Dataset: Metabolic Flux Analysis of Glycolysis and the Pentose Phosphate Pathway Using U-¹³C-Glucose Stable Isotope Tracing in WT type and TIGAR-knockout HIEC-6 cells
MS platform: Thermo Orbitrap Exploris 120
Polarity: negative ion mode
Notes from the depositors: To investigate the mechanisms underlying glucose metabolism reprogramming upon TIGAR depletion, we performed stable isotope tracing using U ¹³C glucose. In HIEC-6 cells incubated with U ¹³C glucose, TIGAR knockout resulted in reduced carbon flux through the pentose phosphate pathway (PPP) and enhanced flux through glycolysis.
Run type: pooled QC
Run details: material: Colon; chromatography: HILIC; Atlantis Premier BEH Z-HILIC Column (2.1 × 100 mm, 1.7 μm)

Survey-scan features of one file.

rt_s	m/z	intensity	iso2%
246	470.0217	7.2e5	-
246	82.0035	4.2e5	-
246	619.0196	1.4e6	-
246	1031.0250	5.4e5	-
246	269.7964	3.8e5	-
247	797.0653	1.0e6	-
247	114.9494	5.1e5	-
247	455.0136	8.9e5	-
248	70.4491	1.7e6	-
248	850.0236	1.0e6	-
248	469.0115	1.3e6	-
248	669.1066	7.1e5	-
248	587.1036	4.5e5	-
248	106.7838	1.1e6	-
248	76.2561	6.6e5	-
248	740.0029	9.5e5	-
249	1020.0840	1.2e6	-
249	1031.5672	6.9e5	-
249	658.0001	6.5e5	-
249	365.0636	1.2e6	-
249	345.0154	9.4e5	-
249	932.5286	8.0e5	-
249	364.9788	7.8e5	-
249	427.0187	9.5e5	-
249	891.5266	7.3e5	-
249	607.0522	6.7e5	-
249	209.0044	4.0e5	-
249	82.0035	5.4e5	-
249	386.9985	4.4e5	-
250	96.7571	6.1e5	-
250	509.0216	1.2e6	-
250	591.0245	7.3e5	-
250	633.0690	1.3e6	-
251	932.0267	1.6e6	-
251	850.0225	1.3e6	-
251	891.0250	1.2e6	-
251	649.0094	1.3e6	-
251	143.0233	3.9e5	-
251	1015.0322	9.0e5	-
251	482.9865	6.4e5	-
251	469.0010	4.7e5	-
252	305.0114	1.5e6	-
252	822.0062	9.9e5	-
252	528.9843	5.6e5	-
252	607.0451	4.8e5	-
252	269.7977	2.8e5	-
252	387.0425	1.5e6	-
252	82.0035	3.3e5	-
253	627.0181	3.5e5	-
253	862.5059	5.7e5	-
253	727.9923	5.3e5	-
253	89.0243	4.2e5	-
254	657.9998	7.1e5	-
254	551.0098	6.4e5	-
254	492.9903	1.2e6	-
254	1026.5115	4.8e5	-
254	891.5263	4.4e5	-
254	1010.0453	3.8e5	-
254	809.0213	2.6e5	-
254	272.0187	8.5e5	-
254	809.9957	3.4e5	-
254	726.9940	4.6e5	-
254	446.9818	3.5e5	-
255	305.0114	9.4e5	-
255	130.0874	3.9e5	-
255	319.0946	3.6e5	-
255	764.0369	1.4e6	-
255	317.9767	1.2e6	-
255	846.0401	9.0e5	-
255	485.0032	5.5e5	-
255	249.0526	4.9e5	-
255	305.0394	4.7e5	-
255	928.0427	4.6e5	-
255	607.0587	3.4e5	-
255	1015.0317	3.2e5	-
255	741.0048	2.8e5	-
255	410.9872	9.9e5	-
255	601.0341	3.0e5	-
255	650.0129	2.7e5	-
255	780.5020	2.7e5	-
255	91.2231	1.9e5	-
255	862.0038	7.6e5	-
255	1026.0097	6.2e5	-
255	482.9796	4.4e5	-
256	567.0063	1.2e6	-
256	944.0067	1.1e6	-
256	563.9857	1.0e6	-
256	645.9887	7.2e5	-
256	944.5076	5.7e5	-
256	644.9909	4.9e5	-
256	850.5250	3.4e5	-
256	82.1115	2.0e5	-
256	399.9796	1.6e6	-
256	903.5070	5.9e5	-
256	987.0135	3.4e5	-
256	990.0223	2.5e5	-
256	112.9225	2.4e5	-
256	1002.0042	2.3e5	-
256	813.0155	5.1e5	-
256	956.4885	3.7e5	-
